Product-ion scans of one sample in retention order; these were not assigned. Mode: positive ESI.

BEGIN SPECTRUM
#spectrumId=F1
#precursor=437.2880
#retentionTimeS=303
               Mass  relative abundance
---------------------------------------
           437.2885                 999
           435.2377                 455
           435.2701                 323
           419.2780                  70
           377.2309                  25
           434.2596                  22
           321.1674                  21
           420.2831                  20
           417.2635                  17
           419.2406                  16
END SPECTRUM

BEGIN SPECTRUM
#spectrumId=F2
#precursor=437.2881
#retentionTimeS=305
               Mass  relative abundance
---------------------------------------
           437.2879                 999
           435.2712                 634
           435.2376                 624
           419.2794                 132
           420.2803                  34
           417.2241                  32
           321.1698                  30
           319.1487                  28
           434.2592                  24
           377.1927                  23
END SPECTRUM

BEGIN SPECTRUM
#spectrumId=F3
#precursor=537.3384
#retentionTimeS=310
               Mass  relative abundance
---------------------------------------
           537.3395                 999
           535.3223                 729
           534.3132                  62
           419.2043                  41
           335.1847                  40
           534.2783                  40
           379.2074                  38
           251.1249                  36
           477.2509                  35
           419.2350                  30
END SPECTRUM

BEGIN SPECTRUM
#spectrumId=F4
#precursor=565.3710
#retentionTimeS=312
               Mass  relative abundance
---------------------------------------
           565.3721                 999
           563.3572                 647
           562.3456                  70
           251.1270                  24
           351.1813                  21
           167.0696                  21
           325.1567                  19
           562.2717                  19
           191.1076                  18
           407.2039                  17
END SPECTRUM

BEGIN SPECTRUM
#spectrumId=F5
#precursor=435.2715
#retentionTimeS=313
               Mass  relative abundance
---------------------------------------
           435.2722                 999
           319.1517                 253
           433.2554                 160
           433.2244                 117
           377.1938                  47
           417.2622                  46
           335.1856                  46
           361.1629                  43
           320.1545                  42
           251.1249                  28
END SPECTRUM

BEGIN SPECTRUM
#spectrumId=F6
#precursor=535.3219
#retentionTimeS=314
               Mass  relative abundance
---------------------------------------
           535.3226                 999
           533.3066                 423
           533.2785                 388
           517.2869                  48
           519.3267                  39
           419.2350                  36
           477.2894                  36
           251.1259                  36
           379.2122                  35
           532.2686                  35
END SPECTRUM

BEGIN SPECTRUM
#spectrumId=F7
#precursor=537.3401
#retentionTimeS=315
               Mass  relative abundance
---------------------------------------
           537.3412                 999
           535.3226                 820
           534.2875                  54
           419.2093                  52
           387.2068                  49
           379.2112                  43
           369.1966                  38
           251.1249                  34
           421.2194                  34
           351.1813                  31
END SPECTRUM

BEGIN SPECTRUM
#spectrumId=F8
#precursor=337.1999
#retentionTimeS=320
               Mass  relative abundance
---------------------------------------
           337.1985                 999
           335.2187                 293
           335.1808                 137
           319.1868                  67
           167.0697                  51
           149.0963                  40
           133.1016                  38
           145.1040                  34
           105.0695                  33
           171.1156                  31
END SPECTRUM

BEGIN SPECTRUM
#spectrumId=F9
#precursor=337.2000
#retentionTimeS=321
               Mass  relative abundance
---------------------------------------
           337.1988                 999
           335.2212                 216
           335.1844                 124
           167.0701                 122
           107.0849                  61
           145.1007                  53
           155.0868                  53
           319.1917                  51
            85.0653                  50
           165.0923                  49
END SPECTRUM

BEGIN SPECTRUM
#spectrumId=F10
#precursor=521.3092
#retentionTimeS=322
               Mass  relative abundance
---------------------------------------
           521.3099                 999
           519.2970                 875
           335.1870                  39
           518.2866                  38
           363.2115                  37
           153.0896                  33
           207.1011                  26
           251.1252                  26
           501.3212                  24
           461.2843                  24
END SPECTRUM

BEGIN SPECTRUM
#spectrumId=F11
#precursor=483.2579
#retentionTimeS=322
               Mass  relative abundance
---------------------------------------
           481.2759                 999
           123.0423                 350
           483.2575                 243
           480.2638                 220
           267.1180                 175
           480.2983                 165
           123.0818                 134
           463.2674                 131
           161.0960                  97
           167.0681                  95
END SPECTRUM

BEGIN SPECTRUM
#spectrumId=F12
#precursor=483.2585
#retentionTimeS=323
               Mass  relative abundance
---------------------------------------
           481.2739                 999
           483.2553                 672
           123.0418                 286
           480.2635                 169
           167.0688                 116
           261.0417                 111
           365.1919                 110
           149.0970                 103
            93.0702                 102
           243.0301                  95
END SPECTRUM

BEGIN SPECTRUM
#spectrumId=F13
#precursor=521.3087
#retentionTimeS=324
               Mass  relative abundance
---------------------------------------
           519.2947                 999
           521.3103                 925
           519.3232                 801
           518.2864                  72
           363.2136                  64
           163.1120                  45
           403.2102                  41
           335.1811                  38
           501.2888                  36
           309.1693                  36
END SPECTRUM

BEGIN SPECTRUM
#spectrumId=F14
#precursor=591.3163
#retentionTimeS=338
               Mass  relative abundance
---------------------------------------
           591.3167                 999
           589.3299                 483
           589.3049                 466
           379.2118                 340
           377.1950                 221
           479.2631                 195
           477.2444                 184
           335.1869                 171
           227.1281                 153
           435.2351                 146
END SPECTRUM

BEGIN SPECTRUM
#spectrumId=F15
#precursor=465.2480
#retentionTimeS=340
               Mass  relative abundance
---------------------------------------
           463.2679                 999
           465.2523                 723
           249.1101                 372
           305.1364                 129
           462.2645                 100
           153.0912                  77
           125.0963                  73
           349.2014                  73
           419.2480                  71
           165.0898                  68
END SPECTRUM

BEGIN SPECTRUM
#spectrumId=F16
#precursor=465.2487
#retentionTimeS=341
               Mass  relative abundance
---------------------------------------
           463.2675                 999
           465.2488                 678
           249.1113                 312
           305.1367                 108
           250.1129                  93
           347.1837                  86
           462.2593                  82
           165.0905                  77
           133.1022                  74
           321.1657                  73
END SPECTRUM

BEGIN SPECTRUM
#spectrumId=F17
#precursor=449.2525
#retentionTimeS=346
               Mass  relative abundance
---------------------------------------
           447.2726                 999
           449.2535                 875
           447.2367                 495
           261.1452                 183
           403.2461                 112
           333.2051                  94
           335.1809                  88
           193.1186                  83
           363.2207                  78
           133.1014                  75
END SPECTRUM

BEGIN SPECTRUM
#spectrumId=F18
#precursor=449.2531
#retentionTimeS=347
               Mass  relative abundance
---------------------------------------
           447.2716                 999
           449.2509                 723
           335.1850                 138
           446.2643                 102
           261.1474                  99
           403.2417                  67
           147.1159                  65
           119.0843                  62
           433.2578                  58
           191.1070                  57
END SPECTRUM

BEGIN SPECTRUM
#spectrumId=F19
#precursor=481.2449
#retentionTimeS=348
               Mass  relative abundance
---------------------------------------
           479.2974                 999
           479.2663                 939
           481.2419                 880
           478.2924                 280
           293.1386                 151
           149.0979                 148
           165.1279                 127
           183.1077                 118
            95.0844                 118
           161.0966                 116
END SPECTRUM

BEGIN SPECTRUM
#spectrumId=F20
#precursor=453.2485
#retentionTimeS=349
               Mass  relative abundance
---------------------------------------
           451.2678                 999
           453.2482                 929
           451.2996                 538
           209.1160                 157
           450.2884                 157
           450.2589                 126
           125.0965                 115
           109.1012                 106
           391.2453                  95
           163.1119                  92
END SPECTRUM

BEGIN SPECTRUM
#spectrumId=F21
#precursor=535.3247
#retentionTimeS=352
               Mass  relative abundance
---------------------------------------
           535.3254                 999
           533.3104                 880
           419.2413                 306
           184.0733                 263
           477.2838                 194
           393.2241                 147
           335.1837                 140
           420.2451                 125
           309.1675                 105
           319.1527                 105
END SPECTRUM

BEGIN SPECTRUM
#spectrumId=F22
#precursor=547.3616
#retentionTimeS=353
               Mass  relative abundance
---------------------------------------
           547.3621                 999
           545.3453                 329
           335.1841                 106
           213.1127                  59
           157.0860                  48
           111.0805                  38
           125.0975                  33
           251.1224                  33
           291.1590                  32
           373.2261                  30
END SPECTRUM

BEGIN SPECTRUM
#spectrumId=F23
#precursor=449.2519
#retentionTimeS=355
               Mass  relative abundance
---------------------------------------
           447.2733                 999
           449.2528                 475
           405.2622                  88
           335.1820                  86
           163.1113                  70
           333.1719                  70
           163.0722                  69
           363.2186                  62
           175.0757                  57
           351.2158                  57
END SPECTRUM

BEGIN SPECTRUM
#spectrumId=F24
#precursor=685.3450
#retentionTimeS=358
               Mass  relative abundance
---------------------------------------
           685.3444                 999
           683.3708                 335
           683.3324                 326
           682.3889                 126
           163.1112                  86
           437.2218                  79
           171.1059                  68
           335.2252                  66
           227.1324                  62
           416.2394                  61
END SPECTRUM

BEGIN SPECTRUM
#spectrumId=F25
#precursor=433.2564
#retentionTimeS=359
               Mass  relative abundance
---------------------------------------
           433.2581                 999
           431.2443                 216
           431.2065                  40
           249.1437                  37
           133.1012                  36
           125.0976                  36
           319.1848                  33
           351.1773                  32
           159.1180                  32
           175.0739                  29
END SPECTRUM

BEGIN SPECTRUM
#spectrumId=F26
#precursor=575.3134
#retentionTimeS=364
               Mass  relative abundance
---------------------------------------
           573.3093                 999
           227.1289                 886
           435.2360                 693
           363.2151                 686
           461.2522                 500
           437.2502                 398
           463.2706                 394
           519.2957                 375
           361.1985                 345
           125.0961                 343
END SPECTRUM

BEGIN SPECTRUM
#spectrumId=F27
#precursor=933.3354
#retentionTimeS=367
               Mass  relative abundance
---------------------------------------
           933.3364                 999
           177.0538                  49
           739.2735                  48
           137.0589                  27
           563.2249                  26
           151.0750                  24
           547.3630                  24
           740.2833                  20
           577.3337                  16
           931.5316                  16
END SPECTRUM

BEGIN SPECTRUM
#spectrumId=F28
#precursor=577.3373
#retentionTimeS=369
               Mass  relative abundance
---------------------------------------
           577.3375                 999
           575.3220                 682
           363.2141                 224
           463.2704                 203
           437.2519                 162
           419.2423                 153
           521.3100                 130
           461.2518                 111
           361.1998                  92
           193.1195                  91
END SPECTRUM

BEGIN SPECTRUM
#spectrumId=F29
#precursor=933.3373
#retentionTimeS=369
               Mass  relative abundance
---------------------------------------
           933.3371                 999
           177.0560                  66
           931.5210                  57
           739.2756                  57
           931.3311                  52
           541.2922                  37
           930.4974                  37
           413.1232                  37
           930.5444                  34
           575.3040                  32
END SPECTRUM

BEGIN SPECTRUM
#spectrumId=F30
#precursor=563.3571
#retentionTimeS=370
               Mass  relative abundance
---------------------------------------
           563.3573                 999
           561.3417                 682
           560.3257                  71
           447.2707                  70
           421.2567                  58
           505.3159                  45
           377.2293                  44
           419.2423                  43
           503.3015                  40
           445.2598                  38
END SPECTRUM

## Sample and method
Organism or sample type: Homo sapiens
Instrument: maXis
Study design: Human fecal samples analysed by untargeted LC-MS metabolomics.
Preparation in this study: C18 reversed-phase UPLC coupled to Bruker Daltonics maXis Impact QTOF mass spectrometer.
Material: feces
Method: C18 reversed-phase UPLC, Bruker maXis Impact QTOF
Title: ONR - Human- QTOF
